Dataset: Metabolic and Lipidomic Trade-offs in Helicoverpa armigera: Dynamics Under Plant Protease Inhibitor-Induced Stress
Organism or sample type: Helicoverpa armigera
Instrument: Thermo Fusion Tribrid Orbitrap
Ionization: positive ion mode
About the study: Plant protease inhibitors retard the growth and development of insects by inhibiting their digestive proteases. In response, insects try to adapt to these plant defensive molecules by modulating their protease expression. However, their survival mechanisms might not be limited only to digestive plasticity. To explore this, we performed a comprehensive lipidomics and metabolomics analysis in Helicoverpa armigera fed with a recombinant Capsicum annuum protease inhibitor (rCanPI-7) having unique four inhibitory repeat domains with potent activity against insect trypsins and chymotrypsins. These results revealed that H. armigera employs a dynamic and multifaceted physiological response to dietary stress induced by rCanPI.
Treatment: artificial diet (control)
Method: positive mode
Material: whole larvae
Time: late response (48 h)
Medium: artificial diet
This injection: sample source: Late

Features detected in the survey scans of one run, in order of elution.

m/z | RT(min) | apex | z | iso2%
834.609 | 5.26 | 5.7e4 | - | -
339.302 | 5.26 | 5.1e4 | - | -
467.800 | 5.26 | 4.4e4 | - | -
576.328 | 5.26 | 4.2e4 | - | -
531.270 | 5.29 | 2.9e5 | 1 | -
624.443 | 5.29 | 1.0e5 | 1 | -
790.583 | 5.29 | 8.8e4 | - | -
357.313 | 5.29 | 8.4e4 | - | -
374.360 | 5.32 | 1.5e5 | 1 | -
703.535 | 5.32 | 7.4e4 | - | -
541.363 | 5.35 | 5.7e5 | 1 | 5
411.301 | 5.35 | 2.5e5 | 1 | -
452.391 | 5.35 | 2.2e5 | 1 | -
472.433 | 5.35 | 1.2e5 | 1 | -
688.516 | 5.35 | 7.7e4 | - | -
416.370 | 5.35 | 7.1e4 | - | -
299.256 | 5.38 | 2.4e5 | 1 | -
658.506 | 5.38 | 1.8e5 | - | -
341.302 | 5.38 | 1.3e5 | 1 | -
579.319 | 5.38 | 1.3e5 | 1 | -
358.329 | 5.38 | 8.6e4 | - | -
340.355 | 5.38 | 8.0e4 | 1 | -
510.352 | 5.38 | 5.0e4 | - | -
472.396 | 5.41 | 5.0e4 | - | -
335.253 | 5.44 | 4.3e5 | 1 | -
508.336 | 5.44 | 1.5e5 | 1 | -
445.285 | 5.44 | 5.8e4 | - | -
566.885 | 5.44 | 5.3e4 | - | -
398.371 | 5.44 | 4.7e4 | - | -
323.292 | 5.44 | 4.6e4 | - | -
419.274 | 5.47 | 1.6e5 | 1 | -
702.531 | 5.47 | 1.5e5 | - | -
330.298 | 5.47 | 1.4e5 | - | -
565.310 | 5.47 | 6.9e4 | 1 | -
399.392 | 5.47 | 5.2e4 | - | -
392.290 | 5.47 | 4.8e4 | - | -
665.493 | 5.47 | 4.5e4 | - | -
634.872 | 5.47 | 4.2e4 | - | -
455.310 | 5.50 | 4.0e5 | 1 | -
408.365 | 5.50 | 1.2e5 | 1 | -
643.288 | 5.50 | 1.0e5 | - | -
681.393 | 5.50 | 6.8e4 | - | -
391.339 | 5.50 | 6.6e4 | - | -
314.303 | 5.50 | 5.8e4 | - | -
405.295 | 5.50 | 4.3e4 | - | -
282.277 | 5.50 | 4.3e4 | - | -
621.306 | 5.53 | 2.5e5 | 1 | -
450.354 | 5.53 | 1.0e5 | 1 | -
427.354 | 5.53 | 6.4e4 | - | -
398.433 | 5.53 | 5.8e4 | - | -
354.334 | 5.56 | 6.9e5 | 1 | -
376.316 | 5.56 | 5.9e5 | 1 | -
336.323 | 5.56 | 4.1e5 | 1 | -
638.333 | 5.56 | 7.6e4 | 1 | -
553.252 | 5.56 | 6.5e4 | 1 | -
686.569 | 5.56 | 5.8e4 | - | -
319.297 | 5.56 | 4.5e4 | - | -
676.436 | 5.56 | 4.1e4 | - | -
683.539 | 5.59 | 5.5e5 | 1 | 10
331.282 | 5.59 | 4.1e5 | 1 | -
415.234 | 5.59 | 2.5e5 | 1 | -
450.388 | 5.59 | 2.1e5 | 1 | -
483.221 | 5.59 | 2.1e5 | 1 | -
369.237 | 5.59 | 1.5e5 | 1 | -
551.208 | 5.59 | 1.0e5 | 1 | -
978.621 | 5.59 | 9.8e4 | 1 | -
716.468 | 5.59 | 7.7e4 | 1 | -
505.203 | 5.59 | 7.3e4 | - | -
284.868 | 5.59 | 5.4e4 | - | -
364.339 | 5.59 | 4.2e4 | - | -
745.509 | 5.62 | 1.8e5 | 1 | -
468.365 | 5.62 | 1.0e5 | 1 | -
771.524 | 5.66 | 8.0e4 | 1 | -
490.347 | 5.66 | 8.0e4 | - | -
394.329 | 5.69 | 4.1e5 | 1 | -
709.554 | 5.69 | 3.8e5 | 1 | 14
357.297 | 5.69 | 1.8e5 | - | -
596.375 | 5.69 | 1.5e5 | 1 | -
457.469 | 5.69 | 1.4e5 | 1 | -
735.570 | 5.69 | 1.2e5 | 1 | -
339.287 | 5.69 | 1.2e5 | - | -
601.331 | 5.69 | 6.4e4 | 1 | -
348.308 | 5.69 | 5.8e4 | - | -
265.251 | 5.69 | 5.0e4 | - | -
295.261 | 5.72 | 5.7e5 | 1 | -
263.235 | 5.72 | 3.6e5 | 1 | -
225.147 | 5.72 | 2.9e5 | 1 | -
281.245 | 5.72 | 2.1e5 | 1 | -
386.324 | 5.72 | 1.2e5 | - | -
834.580 | 5.72 | 8.3e4 | 1 | -
416.310 | 5.72 | 7.5e4 | - | -
409.343 | 5.72 | 7.4e4 | 1 | -
497.359 | 5.72 | 6.7e4 | - | -
627.320 | 5.72 | 5.6e4 | - | -
327.229 | 5.72 | 5.1e4 | - | -
354.298 | 5.72 | 5.1e4 | - | -
437.356 | 5.72 | 5.1e4 | - | -
329.245 | 5.72 | 4.6e4 | - | -
275.198 | 5.72 | 4.4e4 | - | -
560.427 | 5.75 | 9.0e5 | 1 | 7
